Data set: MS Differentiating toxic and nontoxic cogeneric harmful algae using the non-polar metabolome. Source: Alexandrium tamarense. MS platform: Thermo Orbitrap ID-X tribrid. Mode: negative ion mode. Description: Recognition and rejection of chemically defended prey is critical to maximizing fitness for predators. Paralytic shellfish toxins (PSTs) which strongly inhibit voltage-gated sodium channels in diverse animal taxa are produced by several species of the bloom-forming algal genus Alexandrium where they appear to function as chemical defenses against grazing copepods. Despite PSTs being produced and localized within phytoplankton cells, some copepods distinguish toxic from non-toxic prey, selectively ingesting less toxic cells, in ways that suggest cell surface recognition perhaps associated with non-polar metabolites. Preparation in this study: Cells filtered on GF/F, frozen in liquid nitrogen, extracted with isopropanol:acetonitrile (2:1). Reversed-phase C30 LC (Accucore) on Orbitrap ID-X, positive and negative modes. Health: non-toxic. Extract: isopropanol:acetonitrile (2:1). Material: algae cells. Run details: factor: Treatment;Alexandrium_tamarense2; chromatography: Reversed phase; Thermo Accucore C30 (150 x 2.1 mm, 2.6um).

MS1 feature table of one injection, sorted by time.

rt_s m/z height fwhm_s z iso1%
129 421.333 1.3e5 4 - -
129 877.462 1.1e5 10 - -
129 565.411 1.0e5 22 - -
129 854.491 6.5e5 3 1 44
129 475.268 5.4e5 4 1 32
129 833.437 5.0e5 4 1 48
129 539.396 2.4e5 18 1 41
129 863.447 2.4e5 3 - -
129 558.192 2.4e5 3 - -
129 395.263 2.1e5 4 - -
129 1305.710 2.1e5 3 1 82
129 1005.507 2.0e5 6 - -
129 753.404 1.9e5 8 - -
129 1062.545 1.9e5 2 - -
129 474.272 1.7e5 5 - -
129 455.338 1.6e5 6 - -
129 176.826 1.6e5 8 - -
129 413.364 1.5e5 6 - -
129 454.362 1.5e5 12 - -
129 513.323 1.4e5 3 - -
129 639.447 1.3e5 13 - -
129 625.432 1.2e5 12 - -
129 424.294 1.2e5 12 - -
129 325.184 1.1e5 5 - -
129 323.259 1.1e5 6 - -
129 972.511 1.1e5 3 - -
129 469.030 1.0e5 45 - -
130 174.829 4.0e5 8 - -
130 852.478 3.3e5 6 - -
130 755.420 3.1e5 7 1 57
130 174.827 2.9e5 7 - -
130 525.381 2.5e5 16 - -
130 723.417 2.3e5 3 - -
130 485.386 2.3e5 7 - -
130 988.963 2.2e5 3 - -
130 765.355 2.2e5 6 - -
130 788.496 2.1e5 3 1 58
130 639.388 2.0e5 4 - -
130 705.404 2.0e5 4 - -
130 597.437 1.8e5 17 - -
130 569.405 1.7e5 7 - -
130 669.184 1.7e5 4 - -
130 903.440 1.4e5 3 - -
130 353.306 1.3e5 4 - -
130 765.410 9.7e4 3 - -
130 505.354 3.1e5 5 - -
130 509.386 2.4e5 18 1 49
130 795.274 2.3e5 3 1 38
130 966.541 2.3e5 6 1 78
130 724.409 1.8e5 3 2 73
130 564.344 1.8e5 3 1 57
130 562.111 1.6e5 3 - -
130 355.321 1.5e5 4 - -
130 437.023 1.2e5 7 - -
130 527.301 1.0e5 3 - -
130 723.400 1.0e5 3 - -
130 735.399 9.9e4 3 - -
131 1283.546 2.7e5 3 1 95
131 961.517 2.2e5 6 - -
131 479.375 1.9e5 6 - -
131 1006.510 1.6e5 5 - -
131 548.382 1.6e5 4 - -
131 564.108 1.5e5 3 - -
131 583.315 1.4e5 4 - -
131 1055.467 1.3e5 2 - -
131 521.386 1.2e5 5 - -
131 866.510 1.1e5 10 - -
131 381.301 4.4e5 8 1 23
131 383.316 4.3e5 5 1 28
131 879.478 3.4e5 5 1 54
131 918.990 3.2e5 3 - -
131 721.177 2.3e5 4 - -
131 1365.976 1.7e5 15 - -
131 616.362 1.2e5 3 - -
131 519.027 1.0e5 32 - -
132 656.190 5.5e5 4 - -
132 369.207 5.2e5 3 1 21
132 367.264 3.0e5 3 - -
132 441.359 2.8e5 8 - -
132 439.274 2.2e5 4 - -
132 413.339 2.0e5 6 - -
132 954.500 1.3e5 8 1 76
132 499.401 1.1e5 9 - -
132 767.426 4.4e5 3 - -
132 1726.068 4.0e5 3 1 65
132 301.217 3.5e5 3 - -
132 562.323 3.1e5 3 1 46
132 909.409 3.1e5 3 1 73
132 560.380 2.9e5 3 - -
132 847.452 2.9e5 4 1 43
132 1261.381 2.6e5 3 1 113
132 667.403 2.5e5 4 - -
132 425.364 1.7e5 12 - -
132 401.143 1.7e5 3 - -
132 855.478 1.5e5 3 - -
132 583.421 1.4e5 25 - -
132 777.456 1.3e5 4 - -
132 1680.063 1.3e5 3 1 59
132 655.388 1.2e5 4 - -
132 699.412 1.1e5 7 - -
132 733.537 1.0e5 3 - -
133 725.377 5.8e5 4 2 68
133 703.338 3.6e5 4 1 46
133 881.449 3.4e5 4 1 45
133 795.457 3.2e5 4 - -
133 493.391 3.1e5 6 - -
133 483.300 1.6e5 3 - -
133 460.257 1.6e5 2 - -
133 962.521 1.4e5 6 - -
133 443.302 1.3e5 8 - -
133 197.808 9.9e4 5 - -
134 803.426 6.6e5 4 1 46
134 708.887 5.8e5 3 - -
134 423.348 3.3e5 10 1 33
134 1415.784 3.0e5 3 1 57
134 297.244 2.5e5 4 - -
134 355.285 2.4e5 8 - -
134 759.445 2.3e5 6 1 35
134 594.349 1.9e5 4 - -
134 259.002 1.7e5 10 - -
134 429.265 1.4e5 3 - -
134 551.397 1.3e5 23 - -
134 1028.604 1.2e5 2 - -
134 518.280 1.2e5 3 - -
134 349.012 1.1e5 11 - -
134 657.193 9.9e4 4 - -
134 816.512 5.8e5 3 1 53
134 552.332 5.3e5 6 1 29
134 404.302 4.7e5 3 - -
134 711.231 3.7e5 4 1 57
134 563.343 2.7e5 4 - -
134 926.600 2.6e5 4 1 70
134 853.478 2.6e5 4 - -
134 718.379 2.5e5 4 2 53
134 1432.811 2.5e5 4 1 81
134 667.905 2.4e5 4 2 78
134 768.429 1.4e5 4 - -
134 394.273 1.3e5 3 - -
134 345.104 1.3e5 21 - -
134 683.522 1.3e5 3 - -
134 520.387 1.2e5 2 - -
134 667.361 1.2e5 3 - -
134 956.517 1.1e5 6 1 80
135 658.372 6.1e5 4 1 41
135 907.510 4.0e5 7 - -
135 365.236 3.8e5 3 - -
135 1756.115 2.9e5 4 1 118
135 383.259 2.1e5 4 - -
135 727.226 2.0e5 3 - -
135 818.543 1.9e5 3 - -
135 939.130 1.6e5 3 - -
135 1710.109 1.6e5 6 1 117
135 893.494 1.5e5 13 - -
135 378.142 1.5e5 4 - -
135 747.289 1.5e5 2 - -
135 396.116 1.5e5 3 - -
135 358.296 1.2e5 3 - -
135 839.441 1.1e5 6 - -
135 493.358 9.6e4 2 - -
135 825.443 4.1e5 4 1 70
135 277.218 3.7e5 4 - -
135 685.398 2.4e5 3 - -
135 641.406 2.0e5 2 - -
135 797.473 1.9e5 5 1 51
135 651.484 1.7e5 6 - -
135 619.019 1.2e5 4 - -
135 782.470 1.1e5 3 - -
135 567.299 1.0e5 3 - -
136 453.359 4.6e5 13 - -
136 882.574 3.5e5 3 1 44
136 713.389 2.8e5 3 - -
136 447.308 2.8e5 6 - -
136 829.471 2.6e5 3 - -
136 482.349 2.4e5 4 - -
136 785.461 2.2e5 4 1 35
136 915.515 2.1e5 3 - -
136 897.570 1.9e5 4 - -
136 974.585 1.3e5 2 - -
136 913.565 1.2e5 3 - -
136 1053.107 1.2e5 3 - -
136 406.145 1.1e5 3 - -
136 940.579 1.1e5 2 - -
136 505.011 1.0e5 6 - -
136 833.425 1.0e5 2 - -
136 498.306 5.7e5 3 - -
136 723.417 4.1e5 3 1 33
136 1335.827 4.1e5 4 1 91
136 299.259 4.0e5 4 - -
136 299.099 2.7e5 18 - -
136 837.468 1.8e5 3 - -
136 1033.539 1.7e5 7 - -
136 595.469 1.6e5 4 - -
136 939.536 1.2e5 2 - -
136 865.544 1.1e5 8 - -
136 469.030 1.1e5 10 - -
136 1265.983 9.9e4 3 - -
136 498.345 9.9e4 4 - -
136 511.329 9.7e4 3 - -
137 629.322 5.9e5 4 - -
137 395.317 4.1e5 10 1 30
